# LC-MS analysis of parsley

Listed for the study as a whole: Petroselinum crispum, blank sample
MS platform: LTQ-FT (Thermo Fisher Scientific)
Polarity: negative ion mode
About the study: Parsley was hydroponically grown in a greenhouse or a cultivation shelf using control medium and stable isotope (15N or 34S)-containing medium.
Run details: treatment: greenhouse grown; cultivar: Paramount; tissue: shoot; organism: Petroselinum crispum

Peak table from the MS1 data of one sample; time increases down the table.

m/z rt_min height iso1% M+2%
655.1515 42.18 6.3e4 33 -
565.2505 42.18 5.5e4 32 -
546.1291 42.18 2.4e4 27 -
1071.3567 42.18 2.3e4 48 -
567.2085 42.18 2.2e4 - -
589.2504 42.18 1.7e4 27 -
979.3667 42.22 6.4e4 46 -
835.3246 42.22 4.2e4 42 -
515.2712 42.22 4.0e4 21 -
969.4181 42.22 3.6e4 41 -
181.0715 42.22 1.8e4 - -
375.1663 42.25 3.8e4 16 -
543.2087 42.25 2.4e4 - -
371.1714 42.25 1.7e4 - -
971.4343 42.28 4.7e4 44 -
433.2083 42.28 3.3e4 - -
549.2194 42.28 3.2e4 33 -
526.2141 42.28 3.1e4 - -
584.1627 42.28 2.7e4 - -
579.1359 42.28 2.4e4 - -
1035.3186 42.28 2.3e4 52 -
593.2090 42.31 6.9e4 24 -
981.3830 42.31 6.5e4 54 18
879.3870 42.31 4.4e4 44 -
973.4502 42.31 2.1e4 53 -
545.2245 42.35 8.7e4 22 -
881.4031 42.35 3.3e4 54 -
797.3451 42.35 3.1e4 44 -
861.4347 42.35 2.6e4 44 -
585.3132 42.35 1.8e4 - -
493.1930 42.38 8.6e4 17 -
469.1356 42.38 7.3e4 18 -
423.1302 42.38 4.4e4 15 -
697.1624 42.38 1.9e4 43 -
353.1818 42.38 1.8e4 - -
651.2507 42.42 6.0e4 33 -
381.1924 42.42 3.5e4 - -
1035.4497 42.42 2.4e4 - -
613.2147 42.42 2.0e4 - -
977.3514 42.42 1.8e4 - -
819.2930 42.45 7.3e4 41 -
781.2206 42.45 4.5e4 36 -
709.1626 42.45 4.3e4 41 -
843.2571 42.45 4.2e4 40 -
707.2925 42.45 3.1e4 - -
641.3035 42.49 9.6e4 22 -
659.2199 42.49 9.0e4 31 -
871.3249 42.49 5.0e4 44 -
877.3722 42.49 4.8e4 45 -
499.2404 42.49 2.6e4 - -
581.5680 42.49 2.5e4 - -
633.2413 42.49 2.3e4 36 -
967.4045 42.49 2.2e4 - -
765.3193 42.49 2.0e4 - -
671.2560 42.49 2.0e4 - -
613.8707 42.49 1.8e4 - -
827.2622 42.53 9.1e4 34 -
1035.2632 42.53 7.4e4 41 17
325.0863 42.53 4.0e4 - -
893.3096 42.53 3.8e4 54 -
1107.3204 42.53 2.7e4 48 -
755.2416 42.53 2.0e4 - -
1015.3675 42.56 5.4e4 56 21
526.1948 42.56 4.5e4 - -
650.0088 42.56 4.1e4 - -
480.4441 42.56 3.4e4 - -
613.8902 42.56 3.1e4 - -
1195.3750 42.56 3.0e4 47 -
777.3198 42.56 3.0e4 - -
713.3035 42.56 2.9e4 - -
690.6343 42.56 2.8e4 - -
1381.2092 42.56 2.8e4 - -
736.6657 42.56 2.7e4 - -
552.5090 42.56 2.7e4 - -
477.1409 42.56 2.5e4 - -
1111.3903 42.56 2.5e4 61 -
785.2646 42.56 2.4e4 - -
442.0079 42.56 1.9e4 - -
409.2681 42.56 1.8e4 - -
373.1873 42.60 7.8e4 17 -
327.0977 42.60 7.5e4 18 -
861.2835 42.60 6.0e4 45 -
417.1773 42.60 4.9e4 21 -
959.3407 42.60 3.7e4 36 -
649.9968 42.60 3.5e4 - -
581.5783 42.60 3.4e4 - -
501.1622 42.60 2.7e4 45 -
863.4293 42.60 2.5e4 61 -
690.6206 42.60 2.3e4 - -
1021.3203 42.60 2.2e4 - -
847.0780 42.60 2.1e4 - -
1187.3682 42.60 1.8e4 - -
845.3465 42.63 7.9e4 51 15
649.9869 42.63 4.5e4 - -
835.3619 42.63 4.2e4 39 -
480.4315 42.63 3.7e4 - -
325.0850 42.63 3.1e4 - -
419.1930 42.63 3.0e4 28 -
690.6110 42.63 3.0e4 - -
651.2186 42.63 2.7e4 32 -
